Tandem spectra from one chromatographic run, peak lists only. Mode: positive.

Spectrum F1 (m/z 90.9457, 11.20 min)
{"MZ": [87.0033,88.0027,77.9995,78.9971,75.0940], "int": [100,56,14,10,9]}

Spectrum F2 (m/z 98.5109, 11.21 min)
{"MZ": [87.0026,96.0091,88.0015,77.9984,97.0076,88.9485,87.0226,86.0020,95.0102], "int": [100,42,11,11,11,6,5,5,5]}

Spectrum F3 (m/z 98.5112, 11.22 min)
{"MZ": [87.0019,96.0074,97.0070,90.9489,78.9988,86.0049], "int": [100,52,11,8,6,6]}

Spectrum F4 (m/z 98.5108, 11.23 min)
{"MZ": [87.0031,96.0079,97.0074,95.0113,90.9456], "int": [100,91,18,7,6]}

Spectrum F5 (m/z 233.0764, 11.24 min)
{"MZ": [233.0781,211.9398,170.9128,193.9269,105.0310,209.0678,197.0123,211.9158,206.9334,189.2350], "int": [100,65,26,26,22,16,12,11,10,9]}

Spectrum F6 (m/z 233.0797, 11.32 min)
{"MZ": [233.0769,211.9381,209.0645,105.0318,193.9299,197.0107,218.0707,188.9203,200.9359,210.9423], "int": [100,25,12,10,10,9,8,7,6,5]}

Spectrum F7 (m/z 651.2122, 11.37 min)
{"MZ": [337.1028,338.1079,149.0590,607.7125,338.0469,486.8798,410.8050,120.0960,315.8832,388.8000], "int": [100,28,11,9,8,6,6,6,5,5]}

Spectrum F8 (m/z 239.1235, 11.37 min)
{"MZ": [163.0747,105.0324,188.9256,170.9091,193.9271,178.9495,211.9409,216.9146,185.9085,171.9097], "int": [100,42,25,17,15,13,10,10,10,9]}

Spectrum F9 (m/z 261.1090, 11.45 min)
{"MZ": [261.1063,258.2592,252.1184,197.0112,205.0291,246.8982,186.0996,214.9869,247.9052,126.0944], "int": [100,9,8,8,8,7,6,6,6,6]}

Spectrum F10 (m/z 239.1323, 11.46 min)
{"MZ": [163.0730,105.0316,170.9133,211.9393,233.9224,216.9213,232.9477,178.9493,193.9202,164.0723], "int": [100,44,31,22,13,13,13,11,11,11]}

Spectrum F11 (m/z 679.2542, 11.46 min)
{"MZ": [365.1381,337.1039,366.1372,365.0981,464.7492,644.6984,547.3887,672.6641,597.6860,348.1060], "int": [100,48,18,11,9,8,7,7,7,6]}

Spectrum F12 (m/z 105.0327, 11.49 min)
{"MZ": [105.0315,95.0482,77.0383,86.9609,97.9654], "int": [100,30,18,6,6]}

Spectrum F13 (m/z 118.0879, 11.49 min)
{"MZ": [118.0855,85.0056,87.0439,94.9364], "int": [100,7,6,5]}

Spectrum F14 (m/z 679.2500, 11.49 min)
{"MZ": [365.1335,337.1077,366.1382,338.1073,149.0612,210.1307,197.1151,604.8284,617.6699,165.0891], "int": [100,84,29,24,11,11,10,9,8,8]}

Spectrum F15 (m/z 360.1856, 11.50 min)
{"MZ": [163.0739,105.0317,164.0766,314.8726,285.8950,163.0386], "int": [100,12,11,6,5,4]}

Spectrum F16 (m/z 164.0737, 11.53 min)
{"MZ": [105.0312,158.9926,140.0308,106.0367,151.0154,121.1000,129.0674,136.1086,144.9199], "int": [100,16,14,12,11,9,9,9,8]}

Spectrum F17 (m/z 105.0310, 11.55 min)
{"MZ": [105.0316,95.0469,81.0301,77.0373,88.0063,101.9533,95.0293], "int": [100,20,7,7,6,5,5]}

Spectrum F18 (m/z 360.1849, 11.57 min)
{"MZ": [163.0740,164.0785,105.0316,314.8718,337.8916,296.8716], "int": [100,20,15,8,4,4]}

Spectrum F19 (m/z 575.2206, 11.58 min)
{"MZ": [365.1352,337.1058,337.0763,261.1090,105.0350,365.0997,517.0242,233.0778,425.9654,440.1099], "int": [100,52,23,16,15,10,10,9,8,8]}

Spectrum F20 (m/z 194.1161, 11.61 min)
{"MZ": [194.1194,188.9284,170.9113,179.0002,135.0379,164.9832,172.9506,133.0992,169.9680,105.0289], "int": [100,39,18,12,12,12,11,11,10,10]}

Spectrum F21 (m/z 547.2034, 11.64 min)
{"MZ": [337.1039,233.0799,338.1068,526.9974,149.0611,494.8886], "int": [100,16,11,8,6,5]}

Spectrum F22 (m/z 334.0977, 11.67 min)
{"MZ": [149.0585,150.0616,105.0325], "int": [100,18,7]}

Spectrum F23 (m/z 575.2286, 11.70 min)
{"MZ": [365.1349,337.1013,261.1005,233.0829,338.1091,326.8844,262.1118,515.9901,531.9980,458.8787], "int": [100,79,21,15,13,12,12,11,10,10]}

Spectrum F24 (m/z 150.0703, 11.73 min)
{"MZ": [105.0325,95.0481,128.0200,103.8790,128.9869,122.0167,122.8869], "int": [100,10,10,6,6,5,4]}

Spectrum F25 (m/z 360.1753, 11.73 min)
{"MZ": [163.0753,105.0318,164.0800,314.8799,247.9558,315.3495], "int": [100,31,10,7,5,5]}

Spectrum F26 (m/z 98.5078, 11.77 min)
{"MZ": [87.0039,96.0100,86.9866], "int": [100,77,15]}

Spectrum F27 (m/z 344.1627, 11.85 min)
{"MZ": [163.0746,105.0334,164.0760], "int": [100,24,11]}

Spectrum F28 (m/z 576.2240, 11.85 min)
{"MZ": [337.1038,365.1364,261.1048,366.1394,105.0311,338.1023,520.5245,354.9236,348.8001,399.8673], "int": [100,82,49,27,22,17,12,11,10,10]}

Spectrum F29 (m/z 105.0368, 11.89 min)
{"MZ": [95.0483,77.0400,96.0521], "int": [100,36,25]}

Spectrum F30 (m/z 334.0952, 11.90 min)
{"MZ": [149.0586,150.0603], "int": [100,14]}

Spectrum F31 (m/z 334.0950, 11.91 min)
{"MZ": [149.0590,150.0611,105.0314], "int": [100,15,10]}

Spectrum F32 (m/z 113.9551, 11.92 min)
{"MZ": [90.9466,108.9578,100.9409,104.0338,102.0082], "int": [100,33,17,16,12]}

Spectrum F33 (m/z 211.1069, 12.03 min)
{"MZ": [149.0589,105.0314,150.0631,149.0352,106.0395,176.9751,192.9299], "int": [100,41,23,5,4,4,4]}

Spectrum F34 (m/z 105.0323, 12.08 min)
{"MZ": [105.0334,77.0373,95.0487,96.0486], "int": [100,20,11,6]}

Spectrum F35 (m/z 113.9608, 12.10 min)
{"MZ": [113.9610,90.9471,108.9562,100.9408], "int": [100,83,50,23]}

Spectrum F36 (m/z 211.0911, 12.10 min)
{"MZ": [149.0581,105.0320,150.0612,106.0353,188.9214], "int": [100,53,14,5,5]}

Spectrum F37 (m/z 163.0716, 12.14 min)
{"MZ": [163.0743,105.0318,106.0337,138.9820,135.0448], "int": [100,66,6,4,4]}

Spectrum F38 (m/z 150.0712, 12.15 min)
{"MZ": [105.0322,132.0002,106.0335,89.0617,131.9789], "int": [100,13,11,6,5]}

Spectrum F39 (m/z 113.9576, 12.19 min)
{"MZ": [90.9458,108.9547,90.0006,100.9420,91.9389], "int": [100,31,28,18,9]}

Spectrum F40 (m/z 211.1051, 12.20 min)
{"MZ": [149.0592,105.0328,106.0351,150.0570,193.9273,140.9841,141.0160,194.0892,81.0628,200.0505], "int": [100,44,14,8,5,4,4,4,4,4]}

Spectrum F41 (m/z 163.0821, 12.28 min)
{"MZ": [105.0299,159.9987,149.1170,74.9502], "int": [100,12,9,8]}

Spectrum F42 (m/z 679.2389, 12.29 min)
{"MZ": [365.1353,337.1044,366.1395,338.1071,365.0910,221.1191,440.8727,347.0411], "int": [100,71,28,11,6,5,4,4]}

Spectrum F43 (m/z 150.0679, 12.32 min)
{"MZ": [105.0320,122.0187,140.9539,87.0472,123.0191], "int": [100,12,8,5,5]}

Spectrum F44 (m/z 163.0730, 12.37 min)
{"MZ": [163.0753,105.0308,139.9809,148.8366,119.0473,121.9662,131.9805,151.0383,154.9934], "int": [100,50,20,7,6,5,5,5,4]}

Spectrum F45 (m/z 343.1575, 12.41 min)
{"MZ": [163.0739,105.0322,164.0794,106.0344], "int": [100,30,12,7]}

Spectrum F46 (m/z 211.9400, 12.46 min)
{"MZ": [149.0583,105.0316,150.0662,149.0367,193.9341,106.0361,143.9975,195.1267,211.9392], "int": [100,35,17,10,7,6,5,5,5]}

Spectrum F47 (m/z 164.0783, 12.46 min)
{"MZ": [105.0313,164.0780,152.0425,105.0071,91.9574,119.9726,106.0434,135.1194,100.9871], "int": [100,18,14,14,12,8,8,8,6]}

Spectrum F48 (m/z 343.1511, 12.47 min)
{"MZ": [163.0740,105.0312,164.0788,283.0298,106.0351], "int": [100,28,10,6,5]}

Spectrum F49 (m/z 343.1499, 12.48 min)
{"MZ": [163.0739,105.0320,164.0787,163.0472], "int": [100,25,13,4]}

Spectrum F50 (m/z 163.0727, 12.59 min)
{"MZ": [163.0760,105.0331,139.9816,132.0207,160.0752,89.9375,154.9626,98.9816], "int": [100,78,10,9,9,6,6,4]}

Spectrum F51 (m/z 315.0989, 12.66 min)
{"MZ": [149.0588,150.0630,105.0312], "int": [100,14,12]}

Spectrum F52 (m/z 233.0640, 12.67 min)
{"MZ": [105.0319,197.0150,215.0181,211.9416,213.9204,174.0417,164.9828,189.9886,160.9910,193.9218], "int": [100,33,31,28,25,21,17,17,16,16]}

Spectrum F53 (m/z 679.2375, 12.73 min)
{"MZ": [365.1371,337.1058,366.1449,338.1096,339.1056,365.0892,337.0662,293.0044,338.1510,149.0533], "int": [100,58,27,17,8,7,5,5,4,4]}

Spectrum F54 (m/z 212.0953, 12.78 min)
{"MZ": [149.0580,105.0323,150.0623,105.0136,188.9220], "int": [100,34,11,10,5]}

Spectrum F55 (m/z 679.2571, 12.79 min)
{"MZ": [365.1360,337.1043,338.1031,366.1372], "int": [100,68,18,18]}

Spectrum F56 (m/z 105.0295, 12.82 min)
{"MZ": [105.0322,95.0472,77.0376], "int": [100,23,16]}

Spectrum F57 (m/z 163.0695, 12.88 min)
{"MZ": [105.0329,139.9800,99.0455], "int": [100,24,15]}

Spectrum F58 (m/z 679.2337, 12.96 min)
{"MZ": [365.1347,337.1057,366.1400,338.1027,150.0598,163.0689], "int": [100,69,37,9,4,4]}

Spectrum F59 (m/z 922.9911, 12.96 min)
{"MZ": [789.9860,677.9785,565.9610,321.9264,247.9319,319.9369,545.9547,657.9652,433.9475,250.9128], "int": [100,96,34,25,24,23,15,13,13,12]}

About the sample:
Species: Homo sapiens
Instrument: maXis
Material: feces
Data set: Danone fermentation study
